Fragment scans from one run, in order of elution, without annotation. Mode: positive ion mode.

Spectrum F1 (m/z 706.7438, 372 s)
peak_mz, Height [%]
287.0154, 2.9
366.3254, 2.4
380.2432, 5.4
398.2948, 68.0
399.3443, 18.8
414.2766, 2.3
532.0220, 2.3
560.3210, 100.0
561.3259, 40.5
562.3789, 7.3
563.2754, 3.4
611.2719, 2.1
633.8346, 2.4
635.1742, 2.0
644.0722, 3.1
661.1716, 2.3
671.2357, 6.3
687.0707, 6.2
688.1949, 4.0
689.0252, 2.9
689.3072, 2.1
697.2408, 2.2

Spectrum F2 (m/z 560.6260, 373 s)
peak_mz, Height [%]
223.1030, 16.1
269.0602, 79.4
312.8741, 11.7
324.9749, 28.0
326.0900, 10.2
380.3054, 23.4
398.3470, 94.6
399.3090, 34.9
445.0840, 11.2
453.0370, 18.6
471.0342, 23.1
473.1396, 12.0
489.1042, 12.0
497.0426, 26.0
498.0926, 9.7
499.0644, 17.0
501.0399, 10.0
511.0962, 10.7
515.0089, 38.9
523.0696, 12.5
524.1966, 15.5
525.1761, 16.2
527.0052, 13.0
529.1129, 30.4
541.1722, 51.5
542.1580, 79.3
543.0774, 100.0
543.9984, 27.2

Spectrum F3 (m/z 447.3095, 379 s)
peak_mz, Height [%]
133.0906, 3.6
136.9830, 9.3
149.0526, 9.9
153.0403, 9.2
155.0038, 5.3
159.0579, 5.8
161.0090, 7.8
162.9811, 6.2
177.0342, 4.6
179.0020, 3.8
181.0120, 12.3
189.0274, 8.0
190.0063, 5.8
197.0438, 13.6
205.0586, 8.3
221.0189, 15.9
223.0362, 89.2
224.0959, 9.3
224.9592, 12.7
233.9284, 4.7
248.9987, 100.0
250.0410, 17.5
293.0290, 34.6
294.0125, 7.4
358.9779, 5.4
392.1834, 4.7
410.1460, 5.7
428.1450, 10.7

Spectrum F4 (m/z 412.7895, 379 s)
peak_mz, Height [%]
126.1080, 10.8
181.2094, 10.9
188.9594, 11.9
250.9285, 13.2
263.9772, 15.4
286.9039, 24.6
295.1143, 12.4
297.1626, 13.5
301.1155, 12.6
302.1027, 12.8
305.1214, 12.2
326.9914, 14.6
334.2098, 13.9
337.0611, 12.6
367.0085, 22.6
369.0243, 15.4
369.7820, 14.5
376.1447, 10.8
379.0926, 12.4
380.1790, 19.5
383.0402, 23.8
384.1159, 15.4
393.0912, 100.0
394.2529, 51.0
395.0688, 28.0
395.4331, 11.4
397.2406, 11.1
403.1165, 12.5

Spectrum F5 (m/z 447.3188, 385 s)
peak_mz, Height [%]
137.0391, 13.5
149.1207, 9.3
176.9995, 13.3
189.0455, 12.8
196.9359, 17.9
204.9562, 16.6
221.0001, 15.7
223.0410, 70.9
224.1072, 22.3
249.0220, 94.6
250.0031, 28.1
263.0042, 7.6
269.2107, 7.9
275.0054, 18.5
293.0670, 44.7
332.1181, 8.8
371.0752, 8.5
383.0714, 30.7
399.1150, 7.8
402.0182, 19.5
410.1440, 11.9
414.9347, 7.5
415.9626, 10.2
417.2415, 10.1
428.1407, 19.1
429.1848, 100.0
429.8555, 12.2
430.2487, 12.2

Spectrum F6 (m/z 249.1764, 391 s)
peak_mz, Height [%]
161.0392, 8.8
171.9280, 2.5
175.0265, 3.1
188.9896, 37.1
193.0989, 8.1
204.9986, 18.8
207.0188, 4.6
217.0487, 5.7
221.0250, 100.0
231.0836, 3.8

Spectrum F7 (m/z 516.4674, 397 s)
peak_mz, Height [%]
387.1640, 2.7
444.1841, 2.5
462.2833, 7.7
463.2259, 4.3
480.2619, 32.9
481.2333, 12.5
482.2493, 2.4
497.1761, 2.3
498.2399, 100.0
499.2554, 37.3
500.2071, 3.2

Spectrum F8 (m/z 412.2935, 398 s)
peak_mz, Height [%]
190.0640, 10.8
283.1751, 14.6
285.2242, 10.8
289.0735, 14.4
293.0023, 10.7
333.1109, 12.5
335.1024, 11.1
337.0249, 18.0
338.0907, 13.6
351.1024, 13.9
353.0863, 19.3
354.9940, 17.3
356.0484, 11.6
365.0689, 22.6
366.0204, 19.9
367.1094, 13.4
368.0275, 15.1
369.0354, 19.1
369.9770, 10.5
370.2508, 15.8
376.1997, 61.1
383.0598, 28.5
393.0679, 77.0
394.1288, 100.0
395.1494, 76.9
396.3006, 13.0
397.1366, 23.2
410.2496, 41.5

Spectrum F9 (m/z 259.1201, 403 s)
peak_mz, Height [%]
107.1347, 11.6
116.9897, 2.5
130.9592, 3.4
132.1778, 8.3
174.1158, 6.8
179.0533, 4.5
183.0224, 5.7
184.8653, 5.5
187.0844, 13.7
189.0587, 18.8
191.1327, 37.7
202.2385, 4.6
211.1465, 8.0
212.9758, 33.0
214.8968, 7.5
216.9589, 16.5
217.1638, 9.6
221.0299, 12.5
223.2055, 2.3
235.7860, 16.0
239.1151, 7.7
240.9626, 100.0
242.0303, 18.9
255.1157, 11.8

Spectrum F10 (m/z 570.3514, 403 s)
peak_mz, Height [%]
266.0290, 14.1
293.0532, 15.2
314.0333, 22.2
330.9046, 17.8
349.1493, 16.1
363.0089, 13.7
384.9623, 29.6
429.1513, 15.0
434.9001, 23.7
438.1201, 22.8
439.3093, 15.6
442.9807, 15.8
457.1878, 28.5
513.0424, 20.2
521.0049, 36.2
526.9856, 27.3
533.0535, 17.2
534.1331, 16.4
535.0486, 17.5
538.0748, 17.1
539.0596, 21.1
540.2673, 19.8
541.9523, 38.6
542.9946, 14.6
551.0789, 100.0
552.1268, 67.5
553.0370, 39.4
553.9933, 23.1

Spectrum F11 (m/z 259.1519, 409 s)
peak_mz, Height [%]
133.0903, 12.3
151.1154, 26.2
153.0841, 12.8
157.0533, 7.3
157.9906, 10.0
159.0630, 9.7
171.0842, 11.2
174.1774, 7.5
183.0616, 19.6
185.0126, 32.6
187.0848, 8.6
191.1468, 7.3
197.0287, 10.1
199.1295, 14.5
201.1014, 34.0
211.1470, 7.8
214.8038, 10.1
215.0594, 9.3
217.0493, 16.0
226.1156, 17.0
230.9353, 12.8
231.0851, 8.4
233.9599, 15.6
238.7736, 11.0
239.1189, 100.0
240.0814, 45.9
240.9651, 31.0

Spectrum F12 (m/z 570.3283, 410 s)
peak_mz, Height [%]
263.0468, 6.1
265.0523, 17.3
295.0456, 100.0
296.0545, 14.9
327.1111, 6.8
379.2272, 5.6
427.0541, 6.3
486.1612, 5.8
493.1037, 5.4
494.1057, 5.4
497.0672, 5.3
507.1586, 6.0
511.1353, 15.9
519.0742, 11.1
521.1434, 5.8
526.1033, 6.2
527.1608, 14.0
534.1462, 5.5
535.0781, 10.2
536.1390, 6.5
537.0182, 15.3
540.9281, 5.0
541.9789, 6.1
550.1489, 7.7
551.0995, 35.8
552.1313, 38.4
553.1528, 43.1
554.1043, 8.4

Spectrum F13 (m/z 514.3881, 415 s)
peak_mz, Height [%]
294.2469, 2.3
387.2088, 3.7
411.2240, 2.7
423.2101, 3.8
424.2307, 6.1
442.2487, 13.9
443.1725, 3.8
460.2481, 25.5
461.2874, 10.0
465.3417, 2.6
466.2966, 2.3
478.2350, 44.6
479.2094, 12.8
480.1718, 2.4
483.2151, 3.6
494.2491, 3.5
495.1304, 10.2
496.2151, 100.0
497.2321, 33.4
498.2307, 7.7

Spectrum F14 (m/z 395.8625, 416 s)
peak_mz, Height [%]
134.0600, 12.9
145.1249, 14.1
173.0973, 11.9
185.0976, 9.1
237.2234, 10.3
255.2030, 9.1
267.0543, 10.3
269.1944, 11.1
281.1156, 9.0
324.2015, 9.2
334.0036, 12.0
335.0651, 20.8
336.1844, 10.5
337.0167, 11.3
350.1541, 12.1
351.0406, 64.0
352.0820, 18.3
358.1072, 10.6
359.1991, 13.1
363.0758, 19.5
366.2489, 20.5
375.9837, 24.0
376.2839, 10.1
377.0349, 100.0
378.2160, 45.5
379.1447, 28.7
380.2144, 22.4
381.3183, 41.3

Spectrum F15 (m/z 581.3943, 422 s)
peak_mz, Height [%]
264.1408, 6.2
382.2514, 7.4
386.2000, 5.7
396.2270, 23.5
397.2557, 9.9
398.2236, 5.8
414.2138, 10.8
424.2216, 13.8
432.2547, 13.6
442.2165, 27.3
443.2151, 8.9
450.2668, 5.6
460.2105, 12.0
475.2553, 6.5
491.1810, 5.4
499.1532, 11.1
501.2250, 7.7
517.2251, 24.8
518.2314, 8.3
519.2494, 14.9
535.2144, 28.2
536.2565, 10.3
539.2153, 6.5
545.1680, 21.3
546.2023, 14.1
563.1780, 100.0
564.1604, 37.5
565.1771, 10.3

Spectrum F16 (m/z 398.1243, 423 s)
peak_mz, Height [%]
128.0530, 12.2
130.9906, 17.6
157.1588, 24.1
243.0752, 15.8
253.1617, 20.2
276.9568, 12.1
291.2764, 15.7
309.1917, 14.9
325.0007, 40.0
336.0875, 15.8
337.1541, 16.4
337.9282, 13.4
341.0982, 22.7
351.0638, 36.9
353.0430, 75.1
355.1395, 13.7
357.0038, 23.3
363.9594, 12.5
368.1231, 26.3
369.0243, 28.4
371.0502, 18.6
374.9905, 13.0
378.1097, 31.0
379.0847, 47.2
380.0416, 24.0
381.0050, 100.0
381.2712, 15.6
396.2705, 31.1

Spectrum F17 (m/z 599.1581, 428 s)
peak_mz, Height [%]
264.1211, 4.6
278.0585, 2.6
278.2226, 2.0
344.1977, 5.3
360.2046, 7.5
378.1889, 3.5
396.1998, 4.4
406.2221, 3.3
424.2262, 12.7
425.2505, 6.1
430.1663, 2.8
444.2008, 2.5
483.1811, 2.1
501.2638, 7.4
502.1655, 3.8
517.1655, 3.9
518.2156, 2.7
519.2374, 5.8
527.2044, 6.8
535.2308, 4.9
545.1867, 9.2
553.2777, 3.0
563.1823, 23.8
564.1760, 6.2
579.0989, 5.6
580.1402, 3.8
581.1934, 100.0
582.1708, 25.5

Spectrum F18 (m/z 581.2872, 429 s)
peak_mz, Height [%]
253.1142, 7.1
307.0883, 5.7
341.0052, 6.3
346.2637, 6.5
367.1649, 5.4
382.1340, 5.4
396.2308, 7.6
409.0679, 7.9
442.2588, 11.0
492.2263, 9.4
509.3227, 5.7
517.1709, 17.4
518.1671, 10.7
519.1942, 8.0
534.2383, 6.2
535.1604, 93.5
536.1501, 30.2
537.1357, 14.9
544.1702, 5.9
545.1524, 17.9
546.1106, 7.5
549.1803, 5.5
550.1862, 9.5
561.2296, 11.2
562.1420, 35.1
563.0983, 100.0
564.0850, 33.6
565.1022, 22.8

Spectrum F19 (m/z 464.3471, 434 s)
peak_mz, Height [%]
254.0948, 2.5
263.1523, 11.6
264.0922, 2.1
266.1412, 7.3
268.1689, 5.5
269.1763, 2.3
281.1559, 7.0
282.1474, 2.2
291.1929, 2.9
299.2069, 10.1
300.1317, 2.9
375.1946, 2.3
386.2922, 2.5
400.1854, 5.1
406.1898, 2.0
410.2079, 19.2
411.2454, 8.0
428.2302, 37.9
429.2207, 11.3
445.2312, 7.8
446.2232, 100.0
447.2182, 26.6
448.0907, 3.2

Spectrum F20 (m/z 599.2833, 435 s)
peak_mz, Height [%]
214.0291, 5.1
231.0734, 6.0
234.9686, 3.0
285.0373, 2.7
292.0638, 15.0
292.9786, 2.8
307.0682, 2.6
309.0878, 100.0
314.1971, 4.2
331.1703, 58.6
358.1915, 3.9
375.1566, 3.7
528.1645, 2.6
535.2588, 3.9
537.0525, 3.8
552.0811, 2.8
553.1569, 2.9
554.9591, 3.3
561.0907, 3.8
562.2128, 12.3
563.1675, 5.8
573.1519, 73.6
579.1991, 11.6
580.1319, 30.9
581.1364, 21.3
582.1133, 10.1
583.2045, 4.3
588.6412, 3.2

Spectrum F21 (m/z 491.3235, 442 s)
peak_mz, Height [%]
329.1770, 3.0
347.1821, 100.0
348.1888, 17.9
365.1697, 15.4
366.1734, 2.9
473.1988, 4.2

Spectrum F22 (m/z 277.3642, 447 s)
peak_mz, Height [%]
107.0912, 22.2
109.1501, 15.6
117.0996, 11.8
121.0701, 63.3
133.1164, 9.8
135.1178, 55.6
145.0478, 15.8
147.0857, 14.9
149.1106, 100.0
157.1394, 8.9
159.1057, 19.8
161.0725, 10.2
163.1224, 40.0
171.0977, 12.8
175.1925, 13.9
177.1133, 13.4
181.0776, 12.4
185.0941, 8.6
187.1348, 19.1
195.1341, 14.4
199.1731, 17.5
207.1805, 8.6
221.1391, 13.6
231.2671, 9.7
235.2108, 17.3
241.1411, 48.9
242.1318, 9.6
259.1445, 57.7

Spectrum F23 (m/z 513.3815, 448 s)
peak_mz, Height [%]
190.1049, 3.9
209.0852, 3.8
240.0868, 4.7
275.9574, 4.5
353.0175, 3.5
380.2154, 3.4
386.2510, 4.0
387.2024, 100.0
388.1953, 31.2
389.2967, 4.0
392.1368, 5.3
413.0364, 3.6
440.1673, 4.0
441.1876, 4.4
442.1797, 6.9
444.0714, 3.5
453.0671, 3.2
458.2110, 6.6
476.2706, 15.9
478.1942, 7.1
479.1172, 3.5
482.0947, 4.5
484.2661, 4.8
494.2227, 49.5
495.1883, 28.7
496.1940, 19.3
496.5345, 3.3
497.1492, 16.6

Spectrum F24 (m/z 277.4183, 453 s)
peak_mz, Height [%]
107.1069, 24.4
121.1391, 51.6
131.1429, 10.2
133.0969, 15.9
135.1323, 71.7
145.0682, 14.0
147.1174, 20.9
149.1221, 100.0
150.0780, 10.7
159.1465, 28.9
161.0878, 24.2
163.1346, 39.9
171.0591, 16.7
175.1383, 11.0
177.1064, 15.6
181.1021, 16.9
185.1283, 11.6
187.1969, 19.5
195.1033, 9.6
207.1247, 9.6
213.1490, 11.3
221.1419, 22.4
235.1883, 12.4
239.1670, 11.9
241.1246, 57.0
257.1423, 10.6
259.1240, 56.7
260.1930, 9.1

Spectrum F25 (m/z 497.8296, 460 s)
peak_mz, Height [%]
240.1619, 4.2
252.0424, 3.6
266.1406, 3.0
278.1504, 2.3
358.2115, 14.2
359.1952, 3.9
376.2323, 18.1
377.2097, 7.7
394.2639, 21.2
395.2421, 4.2
396.2601, 2.2
398.1761, 2.4
424.2096, 4.1
426.2096, 2.7
442.2323, 17.2
443.2186, 5.3
444.2137, 3.4
460.2063, 31.7
461.1838, 9.1
462.2733, 11.1
463.2410, 2.4
478.2257, 48.0
479.2195, 21.8
480.2329, 100.0
481.2117, 26.6

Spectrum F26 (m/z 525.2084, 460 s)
peak_mz, Height [%]
228.0102, 2.6
228.9879, 2.6
233.1152, 2.7
242.9666, 2.8
244.9934, 2.1
248.1158, 2.0
256.0827, 3.0
257.0123, 2.0
261.0330, 4.0
271.0463, 7.0
274.0454, 2.6
289.0123, 100.0
290.0737, 21.7
290.9811, 2.4
410.2615, 2.7
489.0768, 2.7
490.2081, 3.0
493.0837, 3.0
494.0866, 3.5
505.2543, 2.4
506.2835, 9.8
507.0406, 35.1
508.0186, 7.4
509.1627, 7.6
515.5775, 2.3

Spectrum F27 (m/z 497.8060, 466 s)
peak_mz, Height [%]
195.0658, 4.7
212.1342, 2.6
240.1280, 100.0
241.1303, 12.9
426.2659, 2.2
442.2079, 2.9
460.2443, 11.1
461.2512, 3.6
462.2377, 61.3
463.2098, 19.1
478.2363, 33.0
479.1977, 9.0
480.2175, 25.0
481.2527, 4.9

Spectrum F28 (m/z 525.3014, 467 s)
peak_mz, Height [%]
243.0737, 2.0
261.1264, 3.8
271.0290, 9.6
274.0606, 2.7
289.0471, 100.0
290.0236, 16.8
507.0303, 16.9
508.0268, 7.2

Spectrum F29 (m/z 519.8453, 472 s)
peak_mz, Height [%]
238.0586, 10.1
344.0895, 6.1
368.1253, 7.4
369.2044, 3.7
391.1199, 3.8
393.2126, 3.9
394.1958, 3.4
398.1957, 6.5
399.1854, 3.8
409.1822, 25.9
410.1953, 9.2
411.1689, 16.1
412.2278, 6.0
427.1604, 30.5
428.2166, 3.2
429.2251, 3.4
435.1282, 3.5
456.2619, 3.1
482.2466, 8.5
483.2232, 4.3
484.2303, 14.4
485.1969, 24.4
486.1848, 9.4
487.1522, 5.5
500.2149, 100.0
501.1948, 31.8
502.2516, 66.9
503.2411, 16.7

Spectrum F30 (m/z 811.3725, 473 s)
peak_mz, Height [%]
496.2064, 23.4
497.2944, 19.8
500.2554, 19.0
518.2631, 32.4
519.1487, 72.1
523.1620, 16.2
586.0178, 15.3
738.2966, 13.2
747.2095, 19.0
750.0598, 17.6
755.1974, 13.9
756.2241, 14.6
765.2055, 16.0
766.3497, 16.8
767.2357, 16.0
773.2864, 14.9
775.2106, 33.7
777.0839, 23.2
777.3473, 14.7
778.0938, 20.0
779.1338, 17.9
783.2480, 31.6
791.2301, 84.1
791.4191, 13.4
792.2537, 100.0
793.2662, 87.7
794.0031, 16.8
794.3795, 13.5

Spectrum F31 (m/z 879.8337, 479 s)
peak_mz, Height [%]
306.0954, 7.4
334.1577, 10.2
374.2952, 7.8
447.2846, 14.9
565.2678, 9.4
676.3060, 8.5
679.4077, 9.2
693.4081, 19.2
699.3503, 23.6
700.4030, 8.0
723.3528, 7.2
766.3849, 7.8
817.4065, 9.5
818.4728, 10.9
819.4303, 10.4
820.4051, 19.5
834.4578, 86.4
835.4249, 38.6
836.4467, 14.2
844.4393, 8.5
845.4529, 9.5
851.4724, 100.0
852.4661, 47.0
853.4540, 12.0
861.5058, 7.6
862.4388, 76.4
863.4287, 28.7
864.4461, 11.4

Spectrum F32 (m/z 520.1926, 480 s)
peak_mz, Height [%]
238.0619, 5.9
386.1239, 3.0
387.1236, 2.4
393.1597, 9.5
400.1826, 2.1
401.1906, 2.1
411.2119, 29.8
412.1802, 5.4
413.0919, 3.2
427.2245, 2.3
429.1934, 2.4
436.2108, 2.7
460.1935, 2.1
477.0359, 2.6
484.1862, 15.5
485.2043, 6.9
500.2620, 6.7
501.1758, 5.3
502.2418, 100.0
503.2227, 37.4
504.2614, 5.1

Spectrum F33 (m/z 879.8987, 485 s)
peak_mz, Height [%]
334.0924, 9.5
447.2040, 12.3
495.3080, 9.6
518.2615, 26.7
532.4038, 10.5
586.2155, 9.4
671.3839, 12.1
676.3547, 12.4
678.3405, 9.4
699.3717, 27.3
700.4600, 10.6
749.2933, 12.8
818.4981, 14.4
820.3966, 12.7
834.4510, 100.0
835.4652, 59.9
836.4857, 11.8
844.3977, 16.2
845.2749, 10.3
846.2905, 11.8
851.4786, 98.0
852.4807, 52.6
853.5537, 15.7
859.2048, 20.7
860.2436, 16.5
861.2684, 18.7
862.4042, 88.3
863.4380, 26.9

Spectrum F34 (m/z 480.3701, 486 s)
peak_mz, Height [%]
268.2074, 2.0
270.1596, 3.2
280.1850, 3.6
284.1111, 6.0
296.0928, 2.6
360.2196, 2.5
402.2939, 3.5
408.2217, 5.5
409.2798, 3.7
416.2231, 4.6
418.2614, 2.3
420.1788, 2.1
425.0989, 2.4
426.2750, 19.0
427.2173, 7.3
443.2097, 3.2
444.2244, 50.8
445.2155, 15.1
446.0929, 2.1
460.2823, 8.0
460.8789, 2.1
461.2341, 17.4
462.2305, 100.0
463.2090, 32.3
464.2382, 2.1

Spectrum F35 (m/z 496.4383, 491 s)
peak_mz, Height [%]
195.0378, 2.9
196.1064, 2.5
197.1772, 2.2
240.1212, 61.5
241.1076, 9.7
365.3041, 2.5
387.2373, 6.6
416.2676, 4.7
424.2392, 3.6
425.1810, 2.4
426.2264, 3.1
435.2278, 2.1
442.1886, 23.8
443.1510, 4.5
444.1713, 2.3
460.2285, 67.7
461.2346, 22.4
462.2118, 8.9
477.2030, 4.8
478.2095, 100.0
479.1868, 21.1
480.1608, 7.4

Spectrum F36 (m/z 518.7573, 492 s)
peak_mz, Height [%]
238.0693, 11.5
362.1710, 2.2
391.2118, 2.8
392.1148, 2.6
409.1277, 9.9
410.2026, 4.8
427.1367, 2.2
457.3535, 2.0
461.0576, 2.2
474.2106, 2.3
481.1822, 2.2
482.1135, 5.2
483.2895, 2.2
499.2345, 5.0
500.2360, 100.0
501.1782, 34.9
502.2181, 40.3
503.1403, 4.2

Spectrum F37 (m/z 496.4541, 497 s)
peak_mz, Height [%]
195.0650, 3.8
240.1026, 24.6
241.1049, 4.4
271.0416, 2.6
300.2364, 2.6
327.0506, 2.5
346.2032, 2.4
385.1588, 2.3
387.2054, 8.6
394.2831, 3.0
399.2333, 2.3
414.2586, 2.7
424.2480, 4.8
434.2601, 2.6
435.1712, 3.0
437.1629, 3.3
442.2210, 15.2
443.2433, 5.1
451.2565, 6.5
452.3044, 3.4
460.2379, 42.7
461.1683, 20.2
462.2177, 6.0
465.1494, 2.5
477.1932, 22.5
478.2200, 100.0
479.1988, 38.0
480.2128, 11.9

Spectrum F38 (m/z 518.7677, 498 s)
peak_mz, Height [%]
238.0684, 17.7
311.1250, 2.5
357.1252, 2.8
368.1868, 4.2
373.1392, 2.4
391.1675, 2.4
393.2053, 4.6
398.1573, 2.9
409.1530, 12.2
410.1462, 5.2
411.1191, 3.3
427.1855, 10.1
428.2350, 2.6
441.2391, 3.1
457.2151, 2.7
458.3236, 2.8
463.1495, 2.5
481.2257, 4.9
482.1943, 8.0
483.2950, 8.9
484.1717, 11.8
487.1402, 4.0
490.2258, 5.0
499.2713, 10.2
500.1952, 100.0
501.1861, 44.4
502.1979, 52.1
503.2162, 4.2

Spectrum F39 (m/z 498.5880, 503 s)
peak_mz, Height [%]
342.1309, 2.8
408.2327, 7.8
409.2309, 4.9
426.2301, 14.9
427.2795, 5.5
444.2426, 19.4
445.2457, 6.6
462.2760, 100.0
463.2444, 23.9
464.2469, 4.5
480.2256, 77.3
481.2146, 20.3

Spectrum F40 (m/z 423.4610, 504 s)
peak_mz, Height [%]
144.1145, 6.3
210.0220, 7.6
220.1154, 11.4
236.9276, 6.3
241.2445, 10.4
243.1318, 41.9
277.1361, 19.0
293.9294, 7.8
295.0974, 100.0
296.2121, 7.3
309.0085, 7.2
309.8704, 12.5
325.0219, 10.7
347.0533, 15.4
349.2451, 6.4
351.1058, 30.4
353.1465, 9.8
368.8656, 16.2
369.1338, 40.1
370.0990, 8.5
384.3968, 11.8
390.1470, 15.9
390.3406, 8.2
404.2936, 23.7
405.2798, 28.1
406.2801, 20.6
407.0532, 8.2
407.2907, 14.6

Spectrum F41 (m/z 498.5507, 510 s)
peak_mz, Height [%]
278.1683, 2.3
342.1926, 2.1
408.2487, 11.2
409.2896, 4.1
426.2477, 20.9
427.2399, 7.9
444.2590, 34.5
445.2693, 15.8
446.2903, 2.0
462.2766, 100.0
463.2424, 28.5
464.2235, 4.2
480.2460, 87.6
481.2253, 21.4
482.2426, 2.6

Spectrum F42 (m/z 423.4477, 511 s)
peak_mz, Height [%]
351.1874, 2.8
369.2211, 4.3
387.2372, 53.0
388.2188, 16.4
405.2146, 100.0
406.1996, 20.2

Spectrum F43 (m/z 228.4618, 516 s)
peak_mz, Height [%]
100.0234, 7.4
163.8966, 12.7
164.0946, 3.7
164.9282, 41.0
167.0603, 23.8
170.2091, 23.8
181.0825, 4.9
182.1156, 23.3
183.0034, 100.0
184.0220, 9.6
186.9192, 23.0
209.1407, 40.0
210.1300, 12.9
211.0531, 13.4
224.9128, 29.6

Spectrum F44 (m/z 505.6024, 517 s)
peak_mz, Height [%]
217.1232, 2.3
221.1634, 2.8
291.1042, 2.1
328.1745, 2.6
341.1401, 2.7
359.1252, 3.5
360.1372, 3.0
387.2650, 2.2
391.1667, 2.7
409.1800, 2.7
414.2752, 3.5
423.3478, 2.4
425.1044, 2.2
433.2651, 3.9
434.2455, 2.2
451.2689, 29.0
452.3246, 8.1
468.3193, 3.3
469.2961, 100.0
470.2976, 29.2
471.3146, 5.5
472.1458, 2.0
475.2198, 3.4
486.2809, 7.3
487.2491, 67.4
487.7846, 5.0
488.2493, 19.8
489.1604, 3.3

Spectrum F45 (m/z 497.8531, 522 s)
peak_mz, Height [%]
264.1670, 16.0
294.2238, 5.4
296.1852, 4.0
346.2362, 12.5
347.2283, 3.1
387.2094, 11.6
388.1611, 3.8
398.2363, 10.8
406.1476, 6.8
414.1747, 3.3
416.2993, 9.5
424.2302, 28.5
425.1838, 10.0
426.2107, 11.7
427.3263, 3.7
442.2333, 43.0
443.1986, 23.2
444.2126, 18.2
445.2365, 8.4
460.2294, 100.0
461.2227, 28.4
462.2185, 51.5
463.2731, 9.1
478.2149, 81.9
479.2088, 25.4
479.3145, 3.7
480.2409, 52.0
481.2061, 14.5

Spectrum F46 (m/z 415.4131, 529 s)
peak_mz, Height [%]
115.1082, 3.8
117.0324, 2.9
119.0979, 100.0
120.0677, 10.9
127.0575, 9.0
133.0877, 14.8
144.9838, 3.5
151.0609, 3.3
228.0373, 2.2
247.0636, 6.4
247.8487, 4.4
251.0665, 3.1
259.0671, 7.0
277.0948, 8.6
278.1608, 2.3
279.0357, 6.2
295.0531, 31.2
296.0372, 4.9
397.1294, 16.6
398.1400, 4.2

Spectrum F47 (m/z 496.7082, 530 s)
peak_mz, Height [%]
258.1637, 3.0
264.0635, 5.2
294.1470, 4.6
341.3789, 3.6
344.2255, 3.4
346.2616, 12.2
360.2446, 4.2
396.2474, 3.3
398.2218, 4.2
399.1896, 3.6
406.1902, 6.3
408.2076, 4.0
414.2726, 6.1
415.2877, 5.5
416.2604, 7.4
424.2223, 29.8
425.2480, 11.9
426.2394, 3.3
434.2692, 3.7
442.2472, 60.4
443.2579, 18.8
444.2872, 9.5
460.2296, 91.8
461.2284, 28.3
462.2010, 15.5
478.2413, 100.0
479.2189, 39.5
480.2137, 14.1

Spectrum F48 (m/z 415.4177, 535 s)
peak_mz, Height [%]
119.0740, 100.0
120.0685, 10.3
127.0477, 7.8
133.0473, 11.4
150.9943, 4.1
158.0841, 2.1
227.2782, 3.5
239.0220, 3.8
246.9684, 11.7
277.0253, 12.1
279.0304, 6.4
295.0822, 32.5
296.0239, 3.9
324.3347, 2.1
325.1155, 2.5
331.1215, 2.1
371.1698, 3.0
379.2928, 2.6
395.3510, 2.6
396.2137, 4.6
397.1851, 22.7
398.1245, 2.9

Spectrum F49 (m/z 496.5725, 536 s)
peak_mz, Height [%]
264.0831, 5.5
292.1446, 7.2
294.1436, 13.4
341.3515, 24.7
346.1815, 14.0
347.2278, 6.0
364.2394, 8.9
382.2522, 7.5
396.2300, 4.8
398.1680, 5.5
406.1844, 8.3
414.2175, 6.9
416.3038, 9.9
424.2229, 33.8
425.3156, 10.0
426.1812, 6.2
434.2767, 5.8
442.2344, 61.7
443.2330, 28.2
444.2347, 18.7
452.3077, 12.1
460.1917, 83.7
461.2446, 33.6
462.2902, 15.6
477.1145, 6.3
478.2086, 100.0
479.2613, 26.6
480.2526, 100.0

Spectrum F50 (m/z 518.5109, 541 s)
peak_mz, Height [%]
344.1967, 4.9
360.1377, 3.9
391.1408, 5.0
394.1926, 5.0
409.1614, 59.7
410.1139, 13.8
411.1992, 10.7
416.1989, 5.7
426.2700, 7.4
427.2053, 5.7
455.2233, 5.6
463.1367, 7.5
469.2728, 5.1
471.2410, 4.5
472.1794, 4.0
475.1675, 4.8
481.2449, 9.1
483.2426, 10.3
484.2585, 6.2
485.2093, 9.8
486.3129, 3.7
487.1451, 5.4
490.1842, 4.3
492.2724, 4.0
499.2443, 17.2
500.2032, 100.0
501.2495, 51.9
502.2179, 33.4

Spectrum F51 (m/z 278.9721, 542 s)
peak_mz, Height [%]
107.1223, 17.1
109.1121, 27.5
119.1316, 20.5
121.1240, 49.7
123.1403, 17.2
127.1396, 71.7
135.0844, 64.2
147.0386, 29.2
149.1693, 72.1
151.0759, 16.2
159.0822, 19.1
161.0576, 36.3
162.1452, 19.0
163.0727, 30.2
175.0994, 32.1
177.0717, 24.3
193.0539, 29.7
201.1324, 22.2
207.0928, 43.6
217.1001, 42.1
233.1984, 16.8
235.1612, 25.0
241.1800, 100.0
242.1521, 29.4
243.2746, 15.6
259.2065, 88.9
260.1463, 23.1
261.2029, 72.7

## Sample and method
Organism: Fungi
Acquired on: amaZon X
Preparation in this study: Crude extracts of fungal strains in pure culture analysed by UPLC-ESI-MS/MS on an amaZon X ion trap.
Material: crude extract of pure fungal culture
Setting: root endosphere isolate
Method: UPLC-ESI-MS/MS, amaZon X
Dataset: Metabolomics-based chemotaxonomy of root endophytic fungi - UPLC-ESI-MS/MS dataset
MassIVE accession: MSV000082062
